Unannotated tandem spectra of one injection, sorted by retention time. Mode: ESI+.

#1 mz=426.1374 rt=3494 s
- 56.920, 12
- 58.978, 7
- 86.027, 7
- 98.896, 9
- 100.129, 18
- 101.041, 9
- 117.071, 5
- 128.027, 4
- 166.133, 4
- 218.814, 4
- 219.145, 4
- 229.022, 100
- 242.969, 4
- 246.864, 4
- 270.889, 76
- 288.956, 11
- 293.199, 9
- 295.220, 5
- 297.978, 5
- 326.102, 14
- 328.936, 4
- 329.851, 6
- 331.702, 13
- 349.127, 38
- 358.441, 6
- 365.106, 4
- 409.177, 4
- 417.347, 6

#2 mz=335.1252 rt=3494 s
- 56.943, 49
- 81.115, 35
- 85.011, 24
- 87.062, 34
- 88.893, 24
- 92.080, 49
- 96.974, 25
- 116.868, 37
- 121.032, 27
- 124.149, 25
- 139.127, 38
- 149.054, 59
- 160.929, 27
- 171.001, 70
- 171.832, 36
- 178.198, 34
- 185.003, 73
- 186.851, 39
- 194.806, 40
- 201.039, 31
- 241.018, 31
- 246.959, 42
- 258.990, 28
- 280.253, 100
- 290.135, 38
- 293.256, 51
- 301.293, 32
- 318.095, 83

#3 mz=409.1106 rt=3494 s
- 58.061, 4
- 169.078, 4
- 176.195, 5
- 200.865, 3
- 208.832, 3
- 228.841, 100
- 230.924, 5
- 249.807, 3
- 257.015, 9
- 270.982, 63
- 317.168, 3
- 348.745, 5
- 349.093, 3
- 366.242, 4

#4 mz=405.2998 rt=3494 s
- 56.925, 33
- 71.029, 68
- 72.091, 29
- 99.991, 21
- 148.955, 58
- 151.006, 25
- 167.936, 21
- 221.010, 22
- 221.917, 44
- 222.807, 28
- 224.013, 87
- 225.199, 51
- 225.941, 63
- 226.849, 65
- 227.182, 36
- 227.909, 64
- 229.056, 22
- 230.248, 18
- 239.961, 38
- 241.013, 53
- 241.952, 31
- 269.200, 22
- 297.071, 51
- 298.072, 100
- 300.807, 20
- 301.208, 18
- 313.968, 21
- 316.224, 18

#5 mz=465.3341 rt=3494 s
- 93.070, 26
- 120.067, 28
- 179.080, 16
- 216.835, 18
- 220.133, 15
- 223.100, 32
- 225.037, 35
- 235.118, 16
- 289.063, 35
- 299.150, 28
- 310.006, 17
- 317.208, 23
- 325.281, 17
- 344.808, 21
- 361.074, 72
- 361.920, 100
- 362.936, 75
- 363.264, 27
- 371.146, 22
- 373.840, 21
- 391.947, 13
- 398.791, 15
- 402.013, 23
- 428.882, 31
- 432.953, 40
- 433.398, 21
- 448.272, 16
- 453.250, 13

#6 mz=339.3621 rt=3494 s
- 55.047, 43
- 57.036, 100
- 68.978, 26
- 71.064, 70
- 80.955, 31
- 83.018, 25
- 84.962, 19
- 87.103, 17
- 97.034, 54
- 123.130, 19
- 125.140, 15
- 135.146, 17
- 151.019, 15
- 155.128, 13
- 161.126, 12
- 165.047, 18
- 166.941, 14
- 194.967, 14
- 212.988, 14
- 227.210, 23
- 229.112, 13
- 233.251, 18
- 244.000, 21
- 247.177, 17
- 250.962, 14
- 261.186, 13
- 281.278, 19
- 311.050, 16

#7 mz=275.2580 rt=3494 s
- 54.950, 20
- 56.980, 30
- 71.061, 25
- 85.034, 18
- 93.024, 14
- 95.090, 20
- 104.980, 19
- 107.050, 22
- 108.983, 17
- 111.010, 15
- 121.012, 24
- 123.122, 17
- 134.985, 23
- 144.983, 15
- 147.168, 12
- 153.065, 12
- 159.939, 12
- 163.106, 13
- 165.029, 15
- 187.050, 18
- 188.988, 12
- 203.137, 19
- 205.246, 23
- 213.157, 17
- 219.038, 10
- 233.015, 16
- 257.196, 47
- 275.258, 100

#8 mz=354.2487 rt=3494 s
- 56.949, 15
- 84.953, 8
- 87.005, 100
- 87.948, 10
- 94.893, 6
- 99.113, 14
- 102.984, 25
- 111.097, 5
- 119.026, 7
- 145.051, 15
- 146.813, 5
- 158.911, 8
- 197.035, 17
- 210.001, 4
- 216.128, 5
- 221.997, 5
- 225.815, 6
- 226.973, 4
- 231.108, 17
- 233.280, 5
- 251.913, 6
- 253.019, 5
- 292.082, 4
- 295.313, 5
- 310.104, 4
- 311.783, 10
- 317.979, 5
- 336.151, 7

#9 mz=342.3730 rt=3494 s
- 56.992, 60
- 68.947, 7
- 73.080, 14
- 83.008, 19
- 85.049, 22
- 91.087, 7
- 99.072, 100
- 100.001, 43
- 115.088, 10
- 123.046, 5
- 125.152, 4
- 141.911, 7
- 148.884, 6
- 151.003, 6
- 164.915, 4
- 167.091, 5
- 177.007, 6
- 201.157, 5
- 216.125, 9
- 233.282, 5
- 236.895, 4
- 253.061, 4
- 265.194, 4
- 286.332, 6
- 307.133, 7
- 324.140, 7
- 325.349, 4
- 326.082, 6

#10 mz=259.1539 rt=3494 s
- 56.989, 55
- 69.024, 37
- 71.066, 33
- 83.093, 18
- 83.993, 25
- 84.998, 17
- 86.034, 24
- 87.971, 27
- 95.098, 23
- 98.995, 40
- 101.056, 51
- 105.019, 38
- 111.061, 99
- 121.086, 29
- 127.874, 33
- 128.967, 75
- 141.911, 23
- 147.027, 26
- 158.818, 57
- 159.194, 56
- 175.075, 64
- 177.004, 28
- 184.938, 36
- 203.127, 25
- 213.022, 56
- 215.046, 100
- 217.099, 27
- 241.115, 24

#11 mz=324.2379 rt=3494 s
- 58.924, 100
- 69.020, 16
- 69.896, 24
- 74.043, 19
- 81.030, 26
- 89.073, 35
- 96.957, 18
- 98.928, 19
- 101.013, 91
- 114.883, 66
- 142.092, 31
- 142.968, 13
- 155.854, 12
- 161.164, 14
- 179.140, 14
- 181.931, 18
- 183.014, 23
- 197.144, 18
- 208.985, 13
- 212.804, 21
- 214.072, 20
- 239.915, 68
- 254.066, 17
- 254.969, 28
- 277.730, 15
- 280.130, 13
- 281.974, 35
- 283.228, 14

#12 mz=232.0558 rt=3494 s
- 43.927, 10
- 54.929, 9
- 67.065, 14
- 69.088, 13
- 80.970, 11
- 83.019, 20
- 90.890, 28
- 99.000, 52
- 100.094, 40
- 105.035, 29
- 107.065, 13
- 116.079, 12
- 126.038, 13
- 129.029, 23
- 144.856, 13
- 145.905, 9
- 147.132, 19
- 158.835, 11
- 161.986, 10
- 168.821, 8
- 174.833, 10
- 175.839, 11
- 195.940, 11
- 197.086, 9
- 201.943, 11
- 203.023, 10
- 204.124, 100
- 209.052, 13

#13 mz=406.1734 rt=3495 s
- 115.065, 40
- 148.889, 27
- 162.959, 50
- 163.978, 25
- 212.256, 25
- 221.868, 37
- 223.087, 92
- 224.761, 30
- 225.198, 30
- 225.949, 27
- 226.847, 100
- 229.146, 42
- 240.160, 77
- 241.061, 36
- 242.191, 28
- 243.282, 54
- 247.721, 29
- 249.887, 37
- 262.951, 27
- 298.073, 43
- 298.925, 68
- 300.723, 31
- 316.184, 68
- 316.939, 26
- 326.958, 26
- 373.177, 30
- 388.004, 43
- 388.309, 32

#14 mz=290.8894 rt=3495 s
- 54.917, 23
- 56.971, 100
- 58.972, 69
- 68.960, 21
- 81.109, 18
- 95.078, 22
- 101.015, 23
- 104.854, 12
- 108.991, 30
- 119.132, 13
- 121.106, 22
- 125.053, 15
- 130.942, 11
- 137.115, 23
- 149.023, 30
- 162.887, 15
- 167.067, 16
- 183.155, 12
- 197.021, 34
- 213.031, 21
- 218.926, 37
- 221.097, 42
- 234.852, 13
- 245.126, 14
- 249.951, 19
- 252.845, 26
- 273.240, 39
- 273.929, 16

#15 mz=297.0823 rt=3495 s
- 57.031, 63
- 71.069, 14
- 72.930, 22
- 81.053, 16
- 82.989, 22
- 95.069, 30
- 97.129, 18
- 101.024, 13
- 107.031, 13
- 109.090, 19
- 111.148, 14
- 121.082, 21
- 123.113, 14
- 125.020, 16
- 147.026, 11
- 157.937, 10
- 185.064, 12
- 226.759, 11
- 227.069, 15
- 227.901, 10
- 228.778, 23
- 229.141, 14
- 239.182, 17
- 280.972, 100
- 282.008, 10
- 282.834, 37
- 283.262, 21
- 285.050, 12

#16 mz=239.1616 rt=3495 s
- 44.964, 21
- 56.975, 15
- 58.905, 19
- 70.024, 10
- 72.987, 30
- 73.930, 12
- 75.022, 8
- 81.007, 9
- 83.020, 12
- 89.017, 16
- 90.938, 47
- 91.937, 19
- 96.128, 15
- 97.090, 8
- 103.112, 8
- 104.947, 9
- 106.095, 11
- 111.072, 8
- 116.964, 11
- 124.053, 14
- 134.862, 7
- 142.066, 11
- 158.109, 27
- 184.197, 10
- 211.806, 13
- 216.806, 14
- 222.056, 100
- 223.119, 15

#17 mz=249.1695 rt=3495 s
- 54.944, 12
- 56.932, 46
- 58.985, 23
- 69.007, 8
- 74.983, 10
- 86.048, 31
- 94.901, 17
- 104.925, 10
- 107.080, 9
- 109.115, 17
- 115.150, 15
- 118.065, 54
- 119.152, 11
- 123.088, 11
- 130.881, 10
- 133.007, 12
- 137.130, 20
- 147.015, 8
- 148.955, 11
- 160.016, 15
- 161.021, 100
- 174.991, 14
- 177.091, 20
- 189.106, 12
- 193.121, 82
- 203.164, 8
- 213.002, 19
- 231.072, 30

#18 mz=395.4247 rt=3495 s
- 57.001, 100
- 66.987, 13
- 71.029, 20
- 81.019, 24
- 82.909, 16
- 84.935, 18
- 97.006, 48
- 101.003, 12
- 109.072, 21
- 112.941, 12
- 115.129, 19
- 138.045, 12
- 139.096, 12
- 152.869, 15
- 169.098, 25
- 179.033, 17
- 193.863, 15
- 200.116, 18
- 250.872, 16
- 254.026, 13
- 261.962, 14
- 282.052, 30
- 282.953, 16
- 319.894, 25
- 321.153, 11
- 354.782, 10
- 359.090, 11
- 360.290, 11

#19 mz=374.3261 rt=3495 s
- 72.879, 82
- 74.016, 71
- 75.105, 31
- 86.098, 33
- 90.990, 52
- 91.947, 46
- 110.976, 51
- 130.991, 23
- 163.080, 24
- 167.090, 45
- 169.990, 25
- 176.019, 26
- 199.127, 22
- 205.807, 27
- 213.125, 98
- 232.990, 66
- 250.930, 58
- 269.232, 32
- 270.155, 56
- 273.179, 35
- 285.146, 64
- 285.889, 100
- 286.876, 90
- 288.041, 87
- 355.790, 44
- 356.135, 71
- 356.760, 20
- 357.866, 26

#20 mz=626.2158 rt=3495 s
- 72.930, 12
- 148.925, 17
- 167.024, 20
- 221.065, 73
- 222.122, 25
- 223.063, 44
- 225.036, 67
- 226.050, 33
- 226.995, 48
- 229.015, 8
- 239.063, 100
- 240.033, 41
- 240.893, 28
- 241.305, 15
- 294.964, 25
- 295.273, 40
- 296.028, 30
- 297.029, 50
- 298.954, 21
- 299.340, 7
- 300.062, 16
- 301.037, 33
- 313.114, 9
- 355.103, 13
- 359.115, 10
- 369.125, 27
- 370.143, 25
- 371.172, 33

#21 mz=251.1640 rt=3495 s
- 56.919, 38
- 58.947, 100
- 59.972, 26
- 99.036, 12
- 100.957, 18
- 103.132, 7
- 135.058, 8
- 137.142, 6
- 140.110, 8
- 146.954, 8
- 148.921, 12
- 150.015, 19
- 151.071, 9
- 152.004, 8
- 153.954, 8
- 164.144, 8
- 178.128, 7
- 192.138, 7
- 193.127, 10
- 196.055, 50
- 201.087, 9
- 205.955, 6
- 208.204, 12
- 220.036, 7
- 223.966, 28
- 229.058, 11
- 234.144, 25
- 235.081, 44

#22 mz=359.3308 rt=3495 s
- 90.989, 3
- 99.007, 100
- 100.079, 40
- 177.148, 4
- 269.025, 5
- 270.169, 15

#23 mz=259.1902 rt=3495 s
- 56.921, 49
- 69.016, 16
- 84.977, 15
- 86.075, 16
- 94.936, 16
- 99.095, 44
- 101.034, 24
- 110.905, 50
- 115.037, 16
- 122.964, 20
- 129.020, 73
- 135.055, 26
- 149.124, 22
- 154.808, 21
- 157.018, 19
- 158.887, 64
- 167.031, 37
- 169.161, 21
- 177.001, 16
- 183.039, 22
- 185.070, 41
- 189.076, 17
- 202.836, 35
- 212.777, 14
- 213.144, 46
- 215.017, 100
- 217.010, 44
- 241.151, 34

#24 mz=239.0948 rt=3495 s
- 58.047, 15
- 69.053, 13
- 72.106, 9
- 72.989, 34
- 74.019, 12
- 80.944, 8
- 81.926, 12
- 85.071, 15
- 85.984, 14
- 89.011, 20
- 91.027, 42
- 92.084, 30
- 98.992, 21
- 100.096, 9
- 103.048, 37
- 104.975, 24
- 128.024, 10
- 138.158, 8
- 145.014, 23
- 150.101, 14
- 155.867, 10
- 158.038, 35
- 176.075, 8
- 177.035, 9
- 197.993, 9
- 204.115, 14
- 211.980, 11
- 222.006, 100

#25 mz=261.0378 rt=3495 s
- 54.955, 38
- 56.956, 38
- 81.039, 26
- 83.046, 22
- 86.029, 17
- 111.955, 32
- 113.103, 21
- 123.097, 40
- 128.843, 18
- 132.075, 17
- 135.044, 29
- 145.035, 18
- 146.883, 28
- 148.903, 44
- 151.128, 22
- 158.965, 14
- 159.981, 100
- 163.035, 15
- 170.015, 30
- 173.006, 37
- 187.168, 41
- 201.203, 38
- 214.954, 19
- 216.018, 84
- 217.036, 30
- 218.985, 63
- 243.172, 41
- 244.120, 32

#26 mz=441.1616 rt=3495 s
- 58.948, 11
- 85.117, 5
- 99.062, 100
- 100.041, 34
- 102.084, 15
- 123.017, 6
- 134.960, 7
- 153.096, 7
- 157.960, 5
- 201.912, 6
- 216.137, 6
- 231.264, 5
- 236.149, 7
- 255.859, 5
- 267.105, 6
- 301.101, 20
- 303.215, 11
- 315.116, 8
- 349.432, 5
- 351.988, 19
- 353.264, 17
- 378.146, 5
- 388.867, 6
- 392.174, 7
- 398.960, 7
- 405.891, 7
- 410.309, 5
- 425.221, 7

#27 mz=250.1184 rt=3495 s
- 56.903, 68
- 57.927, 16
- 58.901, 43
- 79.050, 15
- 81.005, 50
- 86.964, 16
- 88.063, 21
- 98.976, 20
- 100.995, 52
- 105.048, 43
- 108.898, 15
- 110.075, 17
- 112.121, 15
- 118.916, 19
- 131.032, 17
- 137.074, 17
- 137.911, 26
- 162.068, 38
- 163.098, 17
- 165.857, 19
- 194.119, 39
- 198.891, 19
- 203.940, 40
- 205.784, 24
- 206.176, 29
- 221.953, 32
- 226.953, 52
- 232.114, 100

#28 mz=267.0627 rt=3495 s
- 56.932, 84
- 58.897, 16
- 69.102, 35
- 71.004, 20
- 81.056, 44
- 85.000, 76
- 97.068, 28
- 98.872, 88
- 105.039, 27
- 109.005, 100
- 113.026, 21
- 121.043, 20
- 123.032, 23
- 127.023, 20
- 130.896, 16
- 137.139, 32
- 139.158, 31
- 151.117, 21
- 154.935, 30
- 164.989, 21
- 169.169, 21
- 197.227, 21
- 224.125, 18
- 225.933, 26
- 231.124, 50
- 244.049, 62
- 248.785, 27
- 249.210, 79

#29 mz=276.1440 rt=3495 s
- 56.921, 10
- 71.019, 13
- 72.006, 9
- 83.913, 23
- 84.917, 7
- 99.004, 100
- 100.054, 8
- 107.029, 10
- 119.009, 16
- 124.092, 9
- 135.118, 32
- 138.880, 7
- 145.193, 7
- 148.174, 17
- 167.007, 11
- 170.930, 8
- 176.975, 10
- 201.949, 20
- 204.089, 53
- 217.062, 15
- 221.917, 66
- 222.278, 10
- 226.937, 8
- 227.745, 23
- 232.021, 13
- 234.127, 16
- 235.833, 11
- 257.919, 18

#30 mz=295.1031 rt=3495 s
- 56.926, 20
- 68.939, 9
- 71.069, 12
- 73.097, 16
- 74.003, 14
- 82.949, 9
- 87.110, 12
- 91.106, 23
- 92.908, 9
- 97.029, 7
- 99.116, 22
- 156.817, 8
- 181.086, 10
- 182.096, 7
- 208.174, 7
- 224.896, 19
- 226.051, 50
- 226.888, 43
- 227.986, 100
- 229.862, 7
- 237.071, 8
- 238.028, 11
- 239.946, 7
- 252.177, 12
- 263.003, 9
- 267.874, 7
- 282.018, 23
- 283.976, 33

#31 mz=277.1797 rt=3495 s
- 56.983, 19
- 58.061, 9
- 59.910, 53
- 88.953, 24
- 90.950, 11
- 94.983, 12
- 101.038, 26
- 101.916, 7
- 109.986, 10
- 115.936, 7
- 136.858, 7
- 149.142, 6
- 159.863, 14
- 160.198, 6
- 162.814, 9
- 166.044, 6
- 171.177, 22
- 171.915, 7
- 189.843, 9
- 199.190, 7
- 204.058, 11
- 222.084, 10
- 232.188, 10
- 233.242, 7
- 236.178, 100
- 242.919, 7
- 261.073, 21
- 268.877, 6

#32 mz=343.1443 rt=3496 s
- 56.952, 27
- 69.917, 8
- 73.102, 61
- 74.008, 11
- 74.936, 23
- 83.068, 11
- 85.105, 11
- 91.037, 59
- 93.029, 24
- 100.070, 14
- 101.037, 13
- 105.010, 67
- 135.095, 10
- 149.004, 8
- 163.090, 100
- 184.897, 8
- 196.984, 8
- 201.865, 25
- 202.185, 22
- 219.013, 8
- 220.028, 73
- 243.186, 12
- 259.299, 13
- 261.139, 8
- 284.940, 12
- 325.123, 29
- 326.890, 27
- 327.200, 13

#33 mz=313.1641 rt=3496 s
- 54.960, 61
- 79.022, 3
- 81.052, 32
- 91.047, 100
- 92.020, 53
- 97.117, 3
- 99.026, 11
- 148.974, 41
- 149.933, 35
- 152.989, 5
- 225.121, 90
- 226.056, 7

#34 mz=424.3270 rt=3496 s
- 57.056, 7
- 59.050, 4
- 99.029, 100
- 115.036, 4
- 119.849, 4
- 176.992, 5
- 184.805, 5
- 210.060, 4
- 212.759, 3
- 219.050, 4
- 255.140, 3
- 256.037, 4
- 260.773, 5
- 282.874, 4
- 292.887, 6
- 307.237, 11
- 309.814, 4
- 344.872, 3
- 405.926, 4

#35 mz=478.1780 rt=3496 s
- 73.062, 20
- 148.972, 36
- 151.009, 15
- 167.020, 44
- 168.853, 18
- 221.026, 61
- 222.060, 24
- 223.093, 52
- 225.064, 66
- 226.113, 19
- 227.034, 69
- 228.944, 20
- 239.031, 68
- 240.062, 41
- 240.857, 29
- 241.254, 27
- 282.893, 15
- 295.150, 21
- 296.001, 20
- 297.064, 96
- 299.146, 40
- 300.150, 29
- 301.041, 81
- 314.983, 17
- 355.087, 24
- 357.112, 15
- 369.995, 14
- 371.059, 100

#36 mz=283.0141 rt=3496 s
- 54.900, 16
- 55.933, 5
- 87.976, 51
- 89.105, 25
- 142.039, 98
- 143.041, 100

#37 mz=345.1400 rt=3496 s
- 55.000, 24
- 58.934, 10
- 80.884, 12
- 86.942, 28
- 99.108, 100
- 102.081, 42
- 104.960, 13
- 108.101, 41
- 111.111, 14
- 129.066, 24
- 155.947, 10
- 168.997, 19
- 185.199, 20
- 203.941, 18
- 205.203, 16
- 210.885, 15
- 217.992, 17
- 222.012, 77
- 222.891, 38
- 232.029, 12
- 237.951, 13
- 246.130, 13
- 256.183, 14
- 257.151, 35
- 283.835, 14
- 311.197, 13
- 317.947, 13
- 327.905, 13

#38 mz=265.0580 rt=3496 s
- 54.972, 42
- 56.898, 100
- 68.990, 32
- 81.098, 51
- 82.947, 40
- 84.931, 31
- 92.911, 41
- 105.070, 50
- 107.059, 40
- 123.068, 34
- 136.826, 32
- 147.025, 59
- 148.999, 73
- 158.969, 49
- 162.936, 64
- 173.185, 63
- 177.026, 55
- 181.020, 58
- 182.949, 34
- 191.143, 52
- 207.002, 51
- 209.074, 78
- 218.888, 63
- 219.216, 36
- 222.082, 37
- 222.788, 48
- 224.068, 32
- 247.188, 58

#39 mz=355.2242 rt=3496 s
- 72.999, 61
- 90.995, 52
- 268.944, 14
- 285.005, 100

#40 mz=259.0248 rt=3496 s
- 57.925, 100
- 68.934, 66
- 80.984, 46
- 88.090, 33
- 94.131, 25
- 96.983, 29
- 109.128, 43
- 123.101, 68
- 131.161, 39
- 137.098, 29
- 139.154, 31
- 141.962, 45
- 143.059, 36
- 148.985, 63
- 160.028, 66
- 175.987, 27
- 181.085, 44
- 187.814, 33
- 196.132, 37
- 197.215, 39
- 201.998, 82
- 205.215, 35
- 211.999, 44
- 215.992, 50
- 217.197, 37
- 223.050, 46
- 230.159, 80
- 241.026, 50

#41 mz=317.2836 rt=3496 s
- 54.973, 33
- 56.952, 100
- 69.045, 22
- 70.942, 19
- 80.998, 21
- 85.104, 32
- 86.087, 18
- 95.103, 24
- 109.079, 22
- 114.124, 17
- 132.986, 31
- 135.139, 34
- 143.880, 24
- 144.910, 19
- 148.879, 27
- 153.108, 19
- 165.014, 17
- 171.043, 23
- 188.968, 27
- 198.133, 27
- 201.150, 22
- 226.927, 22
- 249.864, 25
- 260.854, 17
- 275.121, 21
- 287.026, 42
- 289.146, 19
- 299.295, 30

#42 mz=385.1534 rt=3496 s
- 72.968, 13
- 91.052, 18
- 148.936, 27
- 151.003, 15
- 161.932, 22
- 167.005, 18
- 171.990, 19
- 173.941, 13
- 218.014, 19
- 219.953, 9
- 221.006, 25
- 223.114, 42
- 225.041, 57
- 226.098, 45
- 227.003, 100
- 229.077, 24
- 238.973, 22
- 240.096, 18
- 241.107, 47
- 245.961, 29
- 262.850, 9
- 263.958, 9
- 283.222, 9
- 297.154, 21
- 298.067, 11
- 298.919, 14
- 299.225, 11
- 301.078, 23

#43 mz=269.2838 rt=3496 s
- 54.958, 30
- 57.007, 8
- 69.006, 3
- 81.101, 3
- 83.034, 4
- 98.993, 100
- 108.999, 3

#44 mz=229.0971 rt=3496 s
- 54.974, 17
- 57.062, 5
- 69.014, 32
- 71.002, 5
- 72.998, 7
- 83.045, 12
- 84.961, 5
- 88.013, 14
- 95.004, 10
- 97.004, 3
- 100.069, 100
- 100.976, 4
- 105.077, 11
- 107.966, 38
- 109.060, 9
- 111.059, 4
- 114.037, 18
- 115.067, 13
- 123.113, 9
- 141.029, 4
- 142.129, 4
- 147.132, 5
- 151.022, 15
- 168.897, 4
- 173.042, 3
- 183.057, 6
- 211.165, 5

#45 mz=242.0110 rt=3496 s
- 58.080, 15
- 69.018, 13
- 81.024, 13
- 83.925, 21
- 84.868, 18
- 86.021, 95
- 88.079, 32
- 90.956, 20
- 92.953, 13
- 96.070, 19
- 114.049, 37
- 121.139, 20
- 125.902, 59
- 130.037, 21
- 140.026, 31
- 141.882, 17
- 145.056, 13
- 157.899, 100
- 159.884, 64
- 181.950, 13
- 186.142, 14
- 196.186, 14
- 196.882, 13
- 214.107, 48
- 216.016, 59
- 218.896, 18
- 224.000, 50
- 226.892, 22

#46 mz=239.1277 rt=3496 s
- 44.934, 37
- 57.018, 18
- 58.900, 13
- 68.981, 9
- 73.078, 49
- 79.061, 11
- 81.063, 7
- 85.047, 8
- 88.994, 35
- 90.954, 92
- 95.115, 14
- 97.056, 11
- 104.978, 40
- 109.077, 16
- 119.029, 7
- 123.097, 19
- 133.052, 19
- 137.067, 7
- 148.979, 6
- 151.016, 6
- 163.157, 8
- 165.106, 6
- 169.046, 5
- 179.091, 8
- 193.085, 5
- 197.074, 7
- 207.096, 7
- 221.123, 100

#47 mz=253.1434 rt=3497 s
- 56.940, 61
- 59.029, 17
- 69.052, 25
- 71.016, 10
- 81.034, 11
- 82.949, 12
- 85.031, 24
- 97.116, 34
- 98.991, 89
- 105.081, 10
- 107.031, 9
- 109.001, 24
- 111.090, 12
- 121.013, 16
- 123.052, 27
- 134.951, 12
- 137.124, 11
- 140.966, 79
- 146.969, 13
- 152.943, 14
- 179.186, 39
- 193.041, 12
- 195.041, 17
- 197.098, 100
- 210.962, 12
- 225.091, 13
- 229.040, 29
- 229.912, 17

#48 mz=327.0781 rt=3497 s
- 56.929, 3
- 73.054, 6
- 90.901, 5
- 98.982, 19
- 221.011, 74
- 225.090, 31
- 226.936, 5
- 230.171, 3
- 239.065, 100

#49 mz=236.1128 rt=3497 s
- 55.933, 23
- 56.929, 93
- 57.947, 33
- 58.993, 12
- 70.968, 6
- 73.069, 4
- 76.993, 8
- 93.063, 6
- 95.069, 45
- 96.088, 4
- 104.095, 35
- 104.922, 16
- 109.009, 6
- 122.956, 4
- 133.055, 11
- 135.098, 11
- 135.834, 5
- 140.964, 48
- 158.070, 6
- 159.064, 8
- 179.059, 39
- 180.095, 71
- 191.133, 5
- 194.060, 12
- 218.006, 8
- 218.955, 100
- 220.006, 5
- 221.137, 6

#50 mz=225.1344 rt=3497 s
- 54.913, 100
- 78.986, 10
- 81.055, 34
- 105.024, 13

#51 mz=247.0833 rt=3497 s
- 54.946, 11
- 58.888, 9
- 68.879, 15
- 83.012, 8
- 84.069, 8
- 86.088, 11
- 94.991, 15
- 96.928, 9
- 100.136, 15
- 107.114, 11
- 115.110, 25
- 116.062, 21
- 121.052, 17
- 123.093, 10
- 130.875, 12
- 145.117, 9
- 147.156, 12
- 148.866, 10
- 159.122, 10
- 162.113, 7
- 162.950, 30
- 175.030, 10
- 177.047, 10
- 201.031, 18
- 219.091, 21
- 224.067, 100
- 229.133, 36
- 232.057, 9

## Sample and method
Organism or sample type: Homo sapiens
Acquired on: Orbitrap Eclipse
Material: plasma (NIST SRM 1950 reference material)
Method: MS/MS in quadrupole linear ion trap
Project: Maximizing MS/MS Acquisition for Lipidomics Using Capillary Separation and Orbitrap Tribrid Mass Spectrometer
